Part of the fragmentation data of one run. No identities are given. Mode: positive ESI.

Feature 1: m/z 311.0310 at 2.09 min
strong (>30%): 311.0312
medium (5-30%): 193.8790 259.3021 283.0370
weak (<5%): 118.8692

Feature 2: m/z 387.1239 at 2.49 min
strong (>30%): 165.0545 193.0496 207.0652
medium (5-30%): 109.0654 137.0598 147.0440 175.0390 189.0547 203.0525 211.0604 225.0755
weak (<5%): 85.0288 91.0545 113.0961 114.0994 119.0495 121.0651 127.0389 171.1379 172.1412 179.0703 207.0980

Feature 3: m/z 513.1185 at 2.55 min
strong (>30%): 445.1317
medium (5-30%): 95.0861 215.0318 337.0892
weak (<5%): 201.1269 207.0654 233.0418 247.1332 467.1171

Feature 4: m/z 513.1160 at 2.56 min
strong (>30%): 445.1318
medium (5-30%): 95.0860 337.0894
weak (<5%): 85.0288 164.9666 215.0321 217.9645 240.0902 247.1319 324.4014

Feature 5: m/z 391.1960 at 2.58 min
strong (>30%): 149.0234 391.1942
medium (5-30%): 167.0341
weak (<5%): 296.9028

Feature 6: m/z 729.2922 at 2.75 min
strong (>30%): 217.0472 379.0994
medium (5-30%): 217.0260 373.1830
weak (<5%): 168.9165 182.8103 205.0856 206.0891 217.2528 253.8713 263.1780 458.5120 463.6537 519.6094 548.5359 554.1675 566.2958 568.8246

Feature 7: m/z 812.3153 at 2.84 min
strong (>30%): 209.0808
medium (5-30%): 149.0597 177.0546 191.0702 195.0652
weak (<5%): 227.0913

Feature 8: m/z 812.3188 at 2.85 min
strong (>30%): 209.0808
medium (5-30%): 149.0598 177.0546 191.0703 195.0652
weak (<5%): 227.0912

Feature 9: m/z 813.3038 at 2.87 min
strong (>30%): 177.0546 191.0703 209.0808
medium (5-30%): 149.0598 195.0653 210.0840
weak (<5%): 159.0437 178.0578 192.0741 227.0914 407.1126

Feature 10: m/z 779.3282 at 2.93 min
strong (>30%): 373.1832
medium (5-30%): 301.1257 429.1363
weak (<5%): 329.1579

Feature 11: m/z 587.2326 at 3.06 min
strong (>30%): 411.1623
medium (5-30%): 203.0525 411.2029
weak (<5%): 209.0812 249.1104 393.1887 409.1812 410.1897

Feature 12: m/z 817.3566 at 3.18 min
strong (>30%): 411.1263 429.1367
medium (5-30%): 217.0473 411.1982
weak (<5%): 231.0633 249.0727

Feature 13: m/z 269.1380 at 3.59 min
strong (>30%): 163.1118 269.1359
medium (5-30%): 79.0549 81.0704 83.0497 93.0705 95.0495 95.0859 97.0654 105.0704 107.0493 107.0860 109.0650 119.0858 121.0653 125.0599 135.0809 135.1166 137.0602 139.0757 143.0701 145.1012 147.1167 159.1171 173.0960 181.1226 187.1117 191.1071 197.0954 205.1219 215.1063 228.0628 233.1173 251.1260
weak (<5%): 133.1014 169.1010

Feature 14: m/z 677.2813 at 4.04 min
strong (>30%): 371.1675 677.2780
medium (5-30%): 191.0704 209.0807 531.2206
weak (<5%): 81.0707 108.0819 109.1014 110.0966 136.0761 159.0446 163.0758 163.1088 164.0712 166.0873 203.0528 273.1597 309.0864 327.0982 353.1588 355.0928 366.7945 373.1025 387.1186 404.0861 429.1378 475.1606 499.2272 524.2066 580.2151 597.2494 646.9488

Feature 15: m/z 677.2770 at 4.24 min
strong (>30%): 677.2744
medium (5-30%): 81.0706 95.0862 109.1013 138.0919 147.1167 166.0861 203.0532 287.0769 355.1739 395.9500 413.4309 446.1722 497.3492 531.2192 579.2058

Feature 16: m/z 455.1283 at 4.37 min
strong (>30%): 229.0472 437.1206
medium (5-30%): 197.0210 198.0289 199.0363 231.0628 373.0682 377.0992 405.0944 423.1043 455.1305
weak (<5%): 202.0602 230.0562 247.0580 276.0746 345.0721 359.9919 409.1272

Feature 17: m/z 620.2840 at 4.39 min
strong (>30%): 286.0470 301.0704
medium (5-30%): 119.0857 302.0741 357.0279 360.0151 375.0384
weak (<5%): 81.0705 95.0862 105.0701 107.0857 135.1168 147.1170 161.1323 189.1637 203.1787 287.0511 393.0486

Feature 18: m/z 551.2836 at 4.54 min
strong (>30%): 551.2827
medium (5-30%): 249.1096 305.1364 533.2719
weak (<5%): 91.9466 119.8911 122.0521 147.0441 163.1122 184.9911 242.2515 251.1264 269.1357 325.1613 410.4389 437.1069 507.2554

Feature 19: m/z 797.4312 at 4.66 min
strong (>30%): 797.4295
medium (5-30%): 105.1450 418.2791 443.1883 487.2134 551.2804
weak (<5%): 77.0398 91.0394

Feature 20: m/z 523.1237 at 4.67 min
strong (>30%): 491.0971 505.1129
medium (5-30%): 97.0649 169.0132 183.0295 253.0854 281.0803 393.0959 467.3132 479.2660 509.4116
weak (<5%): 235.0813 354.3602 377.8042 402.0735 473.0886

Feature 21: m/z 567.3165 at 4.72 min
strong (>30%): 567.3151
medium (5-30%): 283.1515 339.1772
weak (<5%): 79.0550 81.0343 81.0705 83.0863 85.0292 91.0550 95.0498 95.0862 97.0654 105.0705 119.0866 121.1015 133.1016 145.0293 147.1172 149.0960 157.1012 163.0393 175.1126 193.1225 225.1180 233.1157 251.1250 259.0981 267.1609 285.1704 307.1503 347.4092 390.7985 477.2443 549.2676

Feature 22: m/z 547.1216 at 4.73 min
strong (>30%): 198.0285 201.0523 202.0598 230.0546 262.0811
medium (5-30%): 199.0362 213.0523 229.0475 231.0629 244.0706 289.0545 309.0349 515.0956
weak (<5%): 98.9741 171.0433 310.2504 547.1165

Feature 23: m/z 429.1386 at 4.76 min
strong (>30%): 191.0702 429.1366
medium (5-30%): 159.0441 161.0596 175.0389 189.0546 190.0624 217.0469 221.0806 365.1021 397.1281
weak (<5%): 119.0855 131.0492 165.0908 193.0856 207.0650 249.0715 277.0865 305.0808 319.0956 329.1428 337.1065 347.0907 347.1536 379.1156

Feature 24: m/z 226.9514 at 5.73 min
strong (>30%): 90.9772
medium (5-30%): 121.0650 135.0442 149.0598 158.9640 177.0546 195.0652 209.0809
weak (<5%): 84.9604 97.0653 107.0494 131.0493 144.9923 161.9695 163.0029 167.0707

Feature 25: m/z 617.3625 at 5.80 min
strong (>30%): 617.3664
medium (5-30%): 251.1243 333.2030 389.2281 401.3956
weak (<5%): 235.9830

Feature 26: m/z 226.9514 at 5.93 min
strong (>30%): 90.9771
medium (5-30%): 121.0649 149.0597 158.9642 177.0546 195.0653 209.0804
weak (<5%): 84.9602 107.0496 131.0489 135.0441 144.9923 163.0027

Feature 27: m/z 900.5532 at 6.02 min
strong (>30%): 267.1591 313.2737 505.3884
medium (5-30%): 81.0343 81.0709 83.0864 95.0864 175.1122 193.1226
weak (<5%): 85.0293 91.0552 93.0705 95.0497 97.0290 97.0459 97.1017 109.1020 111.0809 123.1174 163.1115 210.8944 232.8724 239.2374 257.2493 496.2958 534.5777 583.4377 699.5061 828.6327 861.8701

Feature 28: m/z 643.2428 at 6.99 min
strong (>30%): 555.2239 583.2186 643.2460
medium (5-30%): 441.1935 468.1807 469.1852 496.1716 615.2411
weak (<5%): 209.7987 495.1623 622.3220

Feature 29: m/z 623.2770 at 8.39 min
strong (>30%): 623.2720
medium (5-30%): 270.9861 271.0612 309.0646 535.2659 563.2672
weak (<5%): 158.0437 388.0832

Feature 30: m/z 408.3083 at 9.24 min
strong (>30%): 81.0191 94.0268 250.1775
medium (5-30%): 108.0429 122.0583 136.0740 150.0885 164.1046 178.1208 192.1367 206.1510 221.1753 236.1631 248.1626 266.1726
weak (<5%): 78.9744 95.0352 114.8534 220.1673 406.2931

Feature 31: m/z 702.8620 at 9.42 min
strong (>30%): 90.9772 158.9642 226.9515
medium (5-30%): 294.9395 362.9251
weak (<5%): 290.1895 369.1718 430.9140 511.9663 562.1351

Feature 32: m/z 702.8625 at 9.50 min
strong (>30%): 90.9772 158.9641 226.9514
medium (5-30%): 362.9265
weak (<5%): 294.9395 430.9129

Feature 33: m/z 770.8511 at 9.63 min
strong (>30%): 90.9771 158.9641 226.9515
medium (5-30%): 362.9260 430.9136
weak (<5%): 294.9394

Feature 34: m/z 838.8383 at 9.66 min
strong (>30%): 90.9772 158.9641 226.9514
medium (5-30%): 362.9272 430.9129
weak (<5%): 294.9386

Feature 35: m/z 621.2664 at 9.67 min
strong (>30%): 561.2493 621.2717
medium (5-30%): 533.2542 593.2760
weak (<5%): 238.0163 260.2585

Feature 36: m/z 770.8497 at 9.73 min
strong (>30%): 90.9772 158.9641 226.9514
medium (5-30%): 362.9270 430.9126
weak (<5%): 294.9394

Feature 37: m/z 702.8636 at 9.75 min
strong (>30%): 90.9772 158.9642 226.9515
medium (5-30%): 362.9259
weak (<5%): 294.9385 430.9149

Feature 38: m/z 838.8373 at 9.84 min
strong (>30%): 90.9771 158.9641 226.9514
medium (5-30%): 362.9260 430.9136
weak (<5%): 294.9391

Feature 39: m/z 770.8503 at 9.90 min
strong (>30%): 90.9771 158.9641 226.9515
medium (5-30%): 362.9263 430.9124
weak (<5%): 294.9401

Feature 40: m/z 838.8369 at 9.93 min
strong (>30%): 90.9771 158.9641 226.9513
medium (5-30%): 362.9261 430.9140
weak (<5%): 294.9404

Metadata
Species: Stachytarpheta cayennensis
Mass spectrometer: Q Exactive
Sample: extract: methanol-water (4:1); method: C18 reverse phase, positive mode, Q Exactive; latitude and longitude as deposited: 21.64 N, 158.06 W; material: plant
Dataset: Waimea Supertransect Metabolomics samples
